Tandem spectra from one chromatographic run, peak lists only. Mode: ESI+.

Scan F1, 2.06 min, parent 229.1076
100.0506[1.000]
130.0650[0.461]
138.1018[0.052]
229.1080[0.359]

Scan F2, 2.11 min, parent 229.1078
100.0505[1.000]
130.0646[0.586]
131.0681[0.059]
132.0808[0.040]
138.1021[0.046]
159.0911[0.058]
229.1082[0.337]

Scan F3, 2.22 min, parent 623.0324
331.9529[0.189]
351.9583[0.143]
393.9697[0.321]
413.9773[0.227]
455.9869[0.263]
475.9960[0.265]
477.9905[0.372]
540.0062[0.779]
558.0169[0.253]
623.0310[1.000]

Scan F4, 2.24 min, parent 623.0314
331.9533[0.204]
351.9590[0.167]
393.9695[0.423]
413.9764[0.262]
455.9872[0.255]
475.9928[0.291]
477.9890[0.376]
540.0068[1.000]
558.0182[0.394]
623.0329[0.904]

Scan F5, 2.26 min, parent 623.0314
331.9526[0.125]
393.9699[0.207]
413.9769[0.156]
415.9714[0.176]
455.9876[0.302]
475.9935[0.248]
477.9894[0.453]
540.0073[0.720]
558.0159[0.331]
623.0319[1.000]

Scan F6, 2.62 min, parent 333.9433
197.9669[1.000]
199.9649[0.118]
276.8855[0.835]
278.8830[0.177]

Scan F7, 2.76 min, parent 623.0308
289.9438[0.126]
331.9532[0.217]
351.9590[0.127]
393.9709[0.285]
413.9760[0.225]
415.9716[0.183]
455.9871[0.238]
475.9937[0.299]
477.9890[0.351]
540.0060[0.771]
558.0163[0.300]
623.0329[1.000]

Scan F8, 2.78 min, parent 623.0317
331.9543[0.153]
351.9601[0.128]
393.9702[0.309]
413.9767[0.187]
415.9715[0.184]
455.9855[0.294]
475.9924[0.284]
477.9893[0.404]
540.0068[0.800]
558.0179[0.332]
623.0331[1.000]

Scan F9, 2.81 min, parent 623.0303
289.9424[0.128]
331.9534[0.181]
351.9594[0.163]
393.9711[0.378]
413.9767[0.260]
415.9730[0.218]
455.9887[0.262]
475.9936[0.362]
477.9886[0.427]
540.0061[0.871]
558.0170[0.346]
623.0328[1.000]

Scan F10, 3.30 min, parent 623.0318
331.9542[0.193]
351.9598[0.145]
393.9691[0.295]
413.9757[0.234]
455.9861[0.277]
475.9912[0.235]
477.9874[0.427]
540.0055[0.784]
558.0153[0.384]
623.0315[1.000]

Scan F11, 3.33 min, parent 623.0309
289.9444[0.116]
331.9530[0.172]
351.9586[0.114]
393.9710[0.329]
413.9774[0.152]
415.9709[0.133]
455.9879[0.233]
475.9946[0.272]
477.9889[0.425]
540.0067[0.828]
558.0157[0.308]
623.0321[1.000]

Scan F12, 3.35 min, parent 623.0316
289.9437[0.116]
331.9524[0.208]
351.9582[0.117]
393.9714[0.306]
413.9756[0.181]
415.9738[0.126]
455.9865[0.229]
475.9944[0.228]
477.9906[0.383]
540.0055[0.787]
558.0162[0.269]
623.0320[1.000]

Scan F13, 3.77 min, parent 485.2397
114.0662[0.548]
243.1239[1.000]
244.1271[0.156]

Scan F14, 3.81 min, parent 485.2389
114.0661[0.505]
243.1237[1.000]
244.1262[0.132]

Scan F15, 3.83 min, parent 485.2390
114.0660[0.525]
243.1236[1.000]
244.1268[0.128]

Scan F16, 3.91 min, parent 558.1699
114.0660[0.049]
178.0618[0.054]
210.9747[0.073]
212.9737[0.070]
214.9694[0.244]
216.9681[0.187]
243.1239[0.086]
256.9805[0.358]
258.9787[0.297]
316.0540[1.000]
317.0585[0.178]
318.0520[0.909]
319.0550[0.125]

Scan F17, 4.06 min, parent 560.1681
178.0617[0.046]
210.9743[0.060]
212.9726[0.060]
214.9695[0.177]
216.9674[0.185]
256.9801[0.255]
258.9781[0.269]
316.0533[0.941]
317.0569[0.142]
318.0514[1.000]
319.0550[0.141]

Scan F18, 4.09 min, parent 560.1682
178.0620[0.041]
210.9745[0.056]
212.9728[0.062]
214.9697[0.179]
216.9677[0.181]
256.9804[0.284]
258.9781[0.288]
316.0537[1.000]
317.0571[0.147]
318.0519[1.000]
319.0553[0.143]

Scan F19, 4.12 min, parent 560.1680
178.0616[0.041]
210.9749[0.069]
212.9730[0.060]
214.9697[0.190]
216.9679[0.190]
256.9804[0.283]
258.9785[0.297]
316.0539[1.000]
317.0575[0.144]
318.0520[0.996]
319.0555[0.137]

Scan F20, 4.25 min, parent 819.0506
256.9807[0.171]
258.9787[0.133]
316.0539[1.000]
317.0569[0.147]
318.0521[0.773]
319.0554[0.102]

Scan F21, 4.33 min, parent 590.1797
210.9748[0.053]
212.9727[0.052]
214.9696[0.147]
216.9676[0.145]
256.9803[0.265]
258.9782[0.262]
275.1496[0.076]
316.0535[1.000]
317.0572[0.141]
318.0516[0.993]
319.0551[0.142]

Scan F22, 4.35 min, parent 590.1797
210.9750[0.049]
212.9729[0.051]
214.9697[0.150]
216.9678[0.151]
256.9802[0.262]
258.9783[0.278]
275.1501[0.053]
316.0538[0.997]
317.0570[0.143]
318.0518[1.000]
319.0552[0.135]

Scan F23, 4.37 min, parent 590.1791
210.9747[0.058]
212.9726[0.054]
214.9697[0.142]
216.9680[0.145]
256.9803[0.266]
258.9785[0.269]
275.1501[0.051]
316.0538[0.976]
317.0572[0.147]
318.0518[1.000]
319.0551[0.145]

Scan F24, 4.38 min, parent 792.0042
256.9806[0.189]
258.9782[0.154]
316.0537[1.000]
317.0571[0.126]
318.0519[0.779]
319.0549[0.094]

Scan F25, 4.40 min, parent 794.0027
214.9700[0.045]
216.9680[0.047]
256.9804[0.183]
258.9781[0.198]
316.0539[0.884]
317.0569[0.150]
318.0520[1.000]
319.0551[0.146]

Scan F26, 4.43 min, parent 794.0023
214.9695[0.042]
256.9805[0.155]
258.9786[0.184]
316.0540[0.848]
317.0573[0.135]
318.0519[1.000]
319.0553[0.146]

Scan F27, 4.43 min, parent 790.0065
256.9803[0.189]
258.9785[0.104]
316.0541[1.000]
317.0569[0.118]
318.0519[0.533]
319.0547[0.049]

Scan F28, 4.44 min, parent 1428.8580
474.9611[0.469]
475.9639[0.089]
476.9588[1.000]
477.9620[0.169]
478.9569[0.437]
479.9600[0.067]

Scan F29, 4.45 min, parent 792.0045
214.9707[0.040]
256.9807[0.187]
258.9791[0.151]
316.0541[1.000]
317.0575[0.136]
318.0522[0.771]
319.0558[0.096]

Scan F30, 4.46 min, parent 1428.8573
474.9609[0.470]
475.9637[0.089]
476.9589[1.000]
477.9618[0.176]
478.9571[0.454]
479.9605[0.065]

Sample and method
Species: Verongula (sponge)
Study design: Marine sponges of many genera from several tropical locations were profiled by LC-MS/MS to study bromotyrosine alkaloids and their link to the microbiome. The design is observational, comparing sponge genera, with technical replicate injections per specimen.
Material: frozen sponge tissue
Method: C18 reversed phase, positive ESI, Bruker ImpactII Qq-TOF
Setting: Florida Keys
Extract: dichloromethane-methanol (1:1)
Data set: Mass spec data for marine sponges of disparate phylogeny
